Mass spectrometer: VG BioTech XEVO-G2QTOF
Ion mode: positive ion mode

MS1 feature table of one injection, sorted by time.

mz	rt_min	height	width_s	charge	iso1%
163.940	0.09	4.9e2	3	1	16
163.937	0.11	3.5e2	1	-	-
139.963	0.13	3.9e2	2	-	-
163.942	0.13	4.0e2	2	-	-
186.956	0.14	9.3e2	16	-	-
163.940	0.14	4.6e2	1	-	-
163.940	0.20	4.1e2	3	-	-
128.951	0.21	7.0e2	7	-	-
143.956	0.22	4.0e2	1	-	-
135.943	0.25	6.8e2	1	-	-
143.957	0.26	3.6e2	1	-	-
163.942	0.27	3.9e2	2	-	-
143.959	0.29	4.0e2	1	-	-
118.944	0.34	3.7e2	1	-	-
163.940	0.34	3.7e2	2	-	-
159.963	0.35	3.5e2	2	-	-
182.985	0.36	7.8e2	5	-	-
118.943	0.39	5.7e2	3	-	-
186.956	0.41	8.4e2	5	-	-
182.981	0.43	5.3e2	1	-	-
163.940	0.44	4.8e2	2	-	-
143.959	0.44	5.2e2	2	-	-
159.968	0.45	4.1e2	6	-	-
128.950	0.47	7.0e2	2	-	-
143.957	0.48	3.6e2	2	-	-
135.945	0.50	8.9e2	28	-	-
113.964	0.50	6.1e2	2	-	-
186.954	0.50	7.8e2	2	-	-
143.958	0.51	4.0e2	2	-	-
186.956	0.52	9.8e2	13	-	-
163.940	0.53	4.6e2	8	-	-
182.985	0.59	5.9e2	2	-	-
182.984	0.60	5.7e2	3	-	-
159.967	0.60	4.0e2	3	-	-
186.951	0.66	4.2e2	1	-	-
118.941	0.67	3.9e2	1	-	-
159.968	0.67	3.9e2	2	-	-
228.963	0.71	4.5e2	0	-	-
134.999	0.72	4.7e2	1	-	-
524.911	0.72	4.0e2	1	-	-
204.967	0.72	6.9e2	1	-	-
413.863	0.72	4.5e2	1	-	-
612.895	0.72	4.2e2	0	-	-
470.918	0.72	4.1e2	1	-	-
413.923	0.72	3.9e2	1	-	-
185.960	0.72	6.5e2	1	-	-
243.002	0.72	4.6e2	1	-	-
354.935	0.73	8.0e2	1	-	-
297.947	0.73	4.2e2	1	-	-
413.869	0.73	3.6e2	3	-	-
244.000	0.73	6.6e2	1	-	-
243.997	0.73	5.5e2	1	-	-
413.875	0.73	4.4e2	1	-	-
527.897	0.73	4.9e2	0	-	-
315.953	0.73	3.8e2	2	-	-
106.005	0.73	3.6e2	1	-	-
288.955	0.73	8.6e2	1	-	-
726.872	0.73	4.8e2	1	-	-
355.934	0.73	4.4e2	1	-	-
158.008	0.74	4.2e2	1	-	-
298.937	0.74	7.7e2	1	-	-
698.886	0.74	3.6e2	1	-	-
266.020	0.74	3.5e2	1	-	-
272.945	0.74	4.9e2	1	-	-
869.353	0.74	3.9e2	1	-	-
753.878	0.74	3.7e2	1	-	-
754.852	0.74	4.7e2	1	-	-
536.895	0.74	3.8e2	2	-	-
725.877	0.74	3.6e2	1	-	-
140.962	0.74	3.7e2	2	-	-
228.967	0.75	9.0e2	2	-	-
415.870	0.75	3.7e2	1	-	-
611.898	0.75	9.6e2	1	-	-
355.929	0.75	6.2e2	1	-	-
755.852	0.75	4.1e2	1	-	-
855.343	0.75	3.9e2	1	-	-
288.957	0.75	8.8e2	4	-	-
499.909	0.75	6.4e2	2	-	-
538.890	0.75	4.4e2	1	-	-
309.974	0.75	4.3e2	5	-	-
756.854	0.75	4.0e2	2	-	-
854.856	0.75	4.0e2	1	-	-
123.040	0.75	3.9e2	3	-	-
855.858	0.75	3.6e2	1	-	-
524.915	0.75	6.5e2	1	-	-
113.011	0.75	4.9e2	1	-	-
841.845	0.75	4.2e2	2	-	-
741.367	0.75	4.0e2	2	-	-
413.877	0.75	3.8e2	1	-	-
698.374	0.75	3.6e2	1	-	-
911.834	0.75	3.6e2	1	1	83
869.839	0.75	1.1e3	1	-	-
644.878	0.75	7.6e2	2	-	-
898.842	0.75	3.7e2	1	-	-
470.913	0.76	7.9e2	3	-	-
230.967	0.76	3.8e2	2	-	-
669.881	0.76	3.5e2	1	-	-
106.004	0.76	7.5e2	5	-	-
355.941	0.76	5.5e2	2	-	-
100.024	0.76	4.2e2	4	-	-
813.849	0.76	3.6e2	1	-	-
387.920	0.76	4.5e2	2	-	-
107.001	0.76	8.7e2	4	-	-
741.861	0.76	4.4e2	1	-	-
1098.791	0.76	4.4e2	1	-	-
242.951	0.76	4.1e2	3	-	-
925.847	0.76	3.8e2	3	-	-
868.843	0.76	1.0e3	2	-	-
726.863	0.76	6.0e2	2	-	-
811.850	0.76	5.9e2	2	-	-
842.844	0.76	4.4e2	3	-	-
357.928	0.76	4.3e2	1	-	-
855.838	0.76	4.1e2	1	-	-
83.015	0.76	4.0e2	1	-	-
753.849	0.76	3.9e2	1	-	-
254.938	0.76	3.7e2	1	-	-
755.363	0.76	3.7e2	2	-	-
698.873	0.76	7.6e2	2	-	-
297.943	0.76	7.3e2	5	-	-
186.958	0.76	6.9e2	2	-	-
471.914	0.76	4.9e2	3	-	-
469.923	0.76	4.8e2	1	-	-
783.858	0.76	4.5e2	3	2	65
266.018	0.76	4.1e2	1	-	-
585.889	0.77	1.1e3	3	-	-
356.931	0.77	9.6e2	4	-	-
240.952	0.77	8.3e2	4	-	-
536.887	0.77	5.7e2	2	-	-
697.892	0.77	3.8e2	1	-	-
583.404	0.77	3.8e2	2	-	-
867.854	0.77	3.8e2	2	-	-
869.345	0.77	6.0e2	1	2	149
926.825	0.77	5.9e2	1	-	-
912.845	0.77	5.2e2	1	-	-
127.023	0.77	3.6e2	1	-	-
66.019	0.77	9.9e2	3	-	-
243.002	0.77	9.9e2	4	-	-
468.915	0.77	9.2e2	2	-	-
454.905	0.77	5.6e2	1	-	-
728.868	0.77	5.0e2	2	-	-
955.825	0.77	5.0e2	1	-	-
1012.817	0.77	4.6e2	3	-	-
424.958	0.77	4.5e2	3	-	-
798.859	0.77	3.8e2	1	-	-
129.139	0.77	3.7e2	2	-	-
158.011	0.77	8.0e2	4	-	-
696.874	0.77	6.9e2	3	-	-
423.955	0.77	6.4e2	4	-	-
840.846	0.77	5.7e2	1	-	-
699.874	0.77	4.6e2	1	-	-
871.837	0.77	4.5e2	1	-	-
856.343	0.77	4.3e2	2	-	-
74.033	0.77	3.8e2	3	-	-
839.849	0.77	3.6e2	2	-	-
670.875	0.77	3.5e2	2	-	-
497.910	0.77	1.0e3	3	-	-
754.866	0.77	9.8e2	3	-	-
468.912	0.77	9.2e2	3	-	-
500.905	0.77	4.6e2	4	-	-
267.015	0.77	4.3e2	2	-	-
910.835	0.77	3.9e2	2	-	-
131.021	0.77	3.6e2	1	-	-
842.856	0.78	6.7e2	2	-	-
812.856	0.78	6.0e2	4	1	70
584.388	0.78	5.2e2	1	-	-
927.832	0.78	5.1e2	1	1	80
583.390	0.78	4.6e2	2	-	-
740.865	0.78	3.6e2	2	-	-
1013.810	0.78	3.5e2	3	-	-
287.959	0.78	7.8e2	4	-	-
983.829	0.78	6.9e2	1	-	-
726.869	0.78	6.7e2	2	2	48
499.911	0.78	6.6e2	2	-	-
160.992	0.78	5.8e2	4	-	-
683.872	0.78	4.8e2	1	-	-
956.828	0.78	4.1e2	1	-	-
755.362	0.78	4.1e2	1	-	-
797.850	0.78	4.0e2	3	-	-
525.911	0.78	9.9e2	1	-	-
414.920	0.78	6.2e2	3	-	-
316.951	0.78	6.1e2	4	-	-
315.955	0.78	6.0e2	3	-	-
913.344	0.78	5.0e2	1	-	-
528.889	0.78	4.9e2	1	-	-
186.953	0.78	4.7e2	1	-	-
784.865	0.78	4.7e2	1	-	-
982.825	0.78	4.4e2	2	-	-
855.346	0.78	4.3e2	2	-	-
668.882	0.78	4.2e2	1	-	-
752.867	0.78	4.2e2	2	-	-
682.871	0.78	3.5e2	1	2	58
68.978	0.78	6.6e2	1	-	-
644.866	0.78	5.9e2	2	-	-
586.883	0.78	5.0e2	1	-	-
867.831	0.78	4.6e2	1	2	108
812.361	0.78	4.4e2	1	-	-
755.876	0.78	4.0e2	1	-	-
186.963	0.78	3.7e2	1	-	-
584.397	0.78	3.6e2	0	-	-
540.888	0.78	3.6e2	1	-	-
413.921	0.78	9.4e2	4	-	-
614.888	0.78	8.8e2	3	-	-
755.866	0.78	6.8e2	3	-	-
231.926	0.78	5.5e2	2	-	-
984.824	0.78	4.7e2	2	-	-
913.827	0.78	4.5e2	1	-	-
841.349	0.78	4.0e2	1	-	-
912.829	0.78	3.9e2	2	-	-
337.969	0.78	3.8e2	4	-	-
870.338	0.78	3.8e2	3	-	-
125.987	0.78	3.6e2	1	-	-
644.886	0.79	9.0e2	1	-	-
453.902	0.79	7.5e2	3	-	-
870.839	0.79	7.5e2	3	-	-
798.355	0.79	4.8e2	1	-	-
1097.793	0.79	4.4e2	1	-	-
606.866	0.79	4.3e2	2	-	-
727.878	0.79	4.3e2	1	-	-
954.829	0.79	3.9e2	3	-	-
263.934	0.79	3.8e2	1	-	-
74.530	0.79	3.8e2	2	-	-
243.997	0.79	1.0e3	3	-	-
298.942	0.79	8.2e2	3	-	-
753.866	0.79	6.0e2	3	-	-
727.866	0.79	5.8e2	2	-	-
140.961	0.79	5.3e2	2	-	-
754.849	0.79	4.8e2	1	-	-
854.854	0.79	4.1e2	2	-	-
969.831	0.79	3.7e2	2	-	-
697.870	0.79	6.9e2	2	-	-
423.950	0.79	6.2e2	1	-	-
469.917	0.79	6.2e2	1	-	-
868.834	0.79	6.1e2	1	-	-
855.846	0.79	5.6e2	1	1	79
583.397	0.79	3.9e2	1	-	-
869.356	0.79	3.6e2	1	-	-
840.831	0.79	3.6e2	1	-	-
425.955	0.79	4.9e2	3	-	-
698.863	0.79	4.7e2	2	-	-
288.965	0.79	4.0e2	1	-	-
615.893	0.79	4.0e2	1	-	-
413.878	0.79	3.6e2	1	-	-
912.342	0.79	3.6e2	1	-	-
927.335	0.79	3.9e2	2	-	-
696.866	0.79	3.8e2	1	-	-
411.920	0.80	1.1e3	1	-	-
611.876	0.80	6.7e2	1	-	-
470.916	0.80	6.6e2	1	-	-
198.940	0.80	4.5e2	2	-	-
266.924	0.80	3.9e2	1	-	-
171.111	0.80	3.5e2	3	-	-
436.845	0.80	9.8e2	1	-	-
521.808	0.80	7.1e2	1	-	-
388.854	0.81	5.6e2	1	-	-
502.832	0.81	4.7e2	1	-	-
602.768	0.81	8.0e2	1	-	-
304.893	0.81	7.6e2	1	-	-
474.819	0.81	6.3e2	1	-	-
686.732	0.81	5.8e2	0	-	-
472.814	0.81	8.3e2	1	-	-
556.768	0.81	3.5e2	1	-	-
656.712	0.81	1.1e3	1	-	-
574.754	0.81	6.4e2	1	-	-
742.671	0.81	5.6e2	1	-	-
640.741	0.81	4.7e2	1	-	-
492.789	0.81	4.2e2	1	-	-
658.708	0.82	6.1e2	1	-	-
444.792	0.82	4.9e2	1	-	-
528.757	0.82	6.8e2	1	-	-
740.669	0.82	5.0e2	1	-	-
710.652	0.82	4.8e2	1	-	-
546.729	0.82	6.8e2	1	-	-
628.698	0.82	5.8e2	1	-	-
494.746	0.82	5.7e2	2	-	-
610.715	0.82	4.7e2	0	-	-
794.622	0.82	3.8e2	1	-	-
410.784	0.82	5.2e2	2	-	-
970.496	0.82	3.9e2	1	-	-
626.686	0.82	6.6e2	1	-	-
276.871	0.82	5.7e2	1	-	-
358.835	0.82	5.4e2	1	-	-
700.642	0.82	4.0e2	1	-	-
190.911	0.83	8.9e2	2	-	-
626.698	0.83	6.2e2	1	-	-
610.732	0.83	4.3e2	1	-	-
618.678	0.83	4.1e2	1	-	-
886.521	0.83	3.6e2	1	-	-
634.639	0.83	7.0e2	1	-	-
802.564	0.83	5.5e2	1	-	-
444.799	0.83	3.9e2	1	-	-
712.668	0.83	3.5e2	1	-	-
545.731	0.83	3.5e2	1	-	-
616.681	0.83	6.4e2	1	-	-
968.489	0.83	4.8e2	1	-	-
806.526	0.83	3.7e2	1	-	-
884.539	0.83	3.6e2	1	-	-
448.749	0.83	9.2e2	1	-	-
634.649	0.83	9.0e2	1	-	-
294.845	0.83	8.8e2	1	-	-
632.666	0.83	7.3e2	1	-	-
550.686	0.83	7.0e2	1	-	-
293.849	0.83	3.7e2	1	-	-
962.529	0.83	3.7e2	1	-	-
638.620	0.83	3.5e2	1	-	-
718.599	0.83	8.8e2	1	-	-
364.791	0.83	8.0e2	2	-	-
636.644	0.83	5.0e2	1	-	-
722.573	0.83	4.5e2	1	-	-
616.662	0.83	4.4e2	1	-	-
556.646	0.84	4.0e2	1	-	-
532.709	0.84	9.7e2	1	-	-
554.644	0.84	5.3e2	1	-	-
706.577	0.84	4.9e2	1	-	-
624.626	0.84	4.5e2	1	-	-
364.782	0.84	4.5e2	1	-	-
216.837	0.84	4.1e2	2	-	-
638.609	0.84	4.0e2	1	-	-
534.695	0.84	4.0e2	1	-	-
196.862	0.84	6.3e2	1	-	-
622.627	0.84	5.2e2	1	-	-
465.051	0.84	4.1e2	1	-	-
708.587	0.84	3.6e2	1	-	-
465.037	0.84	6.8e2	1	-	-
372.736	0.84	7.8e2	1	-	-
470.679	0.84	7.6e2	1	-	-
370.731	0.84	6.2e2	1	-	-
410.980	0.84	5.4e2	0	-	-
286.768	0.84	4.6e2	1	-	-
247.912	0.84	4.0e2	1	-	-
183.956	0.84	3.8e2	1	-	-
286.774	0.85	1.0e3	1	-	-
183.961	0.85	5.6e2	1	-	-
236.079	0.85	5.5e2	1	-	-
462.660	0.85	4.7e2	1	-	-
286.779	0.85	8.8e2	1	-	-
288.770	0.85	7.8e2	1	-	-
462.652	0.85	5.8e2	1	-	-
362.706	0.85	8.5e2	0	-	-
360.707	0.85	8.3e2	1	-	-
388.721	0.85	8.0e2	2	-	-
460.653	0.85	6.7e2	1	-	-
196.867	0.85	5.3e2	1	-	-
175.116	0.85	5.0e2	1	-	-
171.015	0.85	3.9e2	1	-	-
484.700	0.85	6.1e2	1	-	-
350.768	0.85	5.5e2	1	-	-
309.060	0.86	8.0e2	1	-	-
176.883	0.86	5.6e2	1	-	-
365.100	0.86	3.5e2	1	-	-
209.955	0.86	3.8e2	1	-	-
373.031	0.86	6.4e2	1	-	-
298.993	0.86	5.2e2	1	-	-
455.010	0.86	4.2e2	1	-	-
517.016	0.86	3.8e2	1	-	-
310.810	0.86	1.1e3	1	-	-
304.150	0.86	7.5e2	1	-	-
373.025	0.86	5.1e2	1	-	-
309.055	0.86	4.6e2	2	-	-
133.059	0.86	4.6e2	1	-	-
162.109	0.86	4.6e2	0	-	-
279.047	0.87	1.1e3	3	-	-
134.044	0.87	1.0e3	1	-	-
81.033	0.87	7.9e2	1	-	-
133.063	0.87	4.2e2	1	-	-
163.060	0.87	7.8e2	1	-	-
231.132	0.87	4.7e2	1	-	-
516.998	0.87	4.1e2	1	-	-
162.112	0.87	8.4e2	2	-	-
149.063	0.87	6.8e2	1	-	-
186.014	0.87	4.1e2	2	-	-
84.045	0.88	9.2e2	2	-	-
184.070	0.88	7.8e2	3	-	-
120.064	0.88	5.2e2	2	-	-
335.073	0.88	8.3e2	2	-	-
102.055	0.88	8.0e2	2	-	-
134.080	0.88	3.5e2	2	-	-
190.106	0.88	4.1e2	1	-	-
186.017	0.89	3.7e2	1	-	-
174.892	0.89	6.8e2	1	-	-
310.803	0.89	3.5e2	1	-	-
159.076	0.89	4.9e2	2	-	-
357.021	0.89	4.5e2	3	-	-
212.842	0.89	4.1e2	1	-	-
176.093	0.89	3.9e2	1	-	-
184.073	0.89	3.7e2	1	-	-
149.044	0.89	4.3e2	3	-	-
143.082	0.90	3.7e2	1	-	-
219.027	0.90	8.3e2	1	-	-
285.015	0.90	7.7e2	3	-	-
149.065	0.90	3.8e2	1	-	-
455.121	0.91	3.7e2	1	-	-
97.028	0.91	3.7e2	2	-	-
139.056	0.92	4.6e2	2	-	-
173.020	0.92	1.1e3	3	-	-
174.885	0.92	7.2e2	2	-	-
130.967	0.92	3.6e2	2	-	-
202.950	0.92	4.2e2	2	-	-
153.076	0.92	5.8e2	2	-	-
307.038	0.92	5.6e2	1	-	-
517.000	0.92	4.3e2	1	-	-
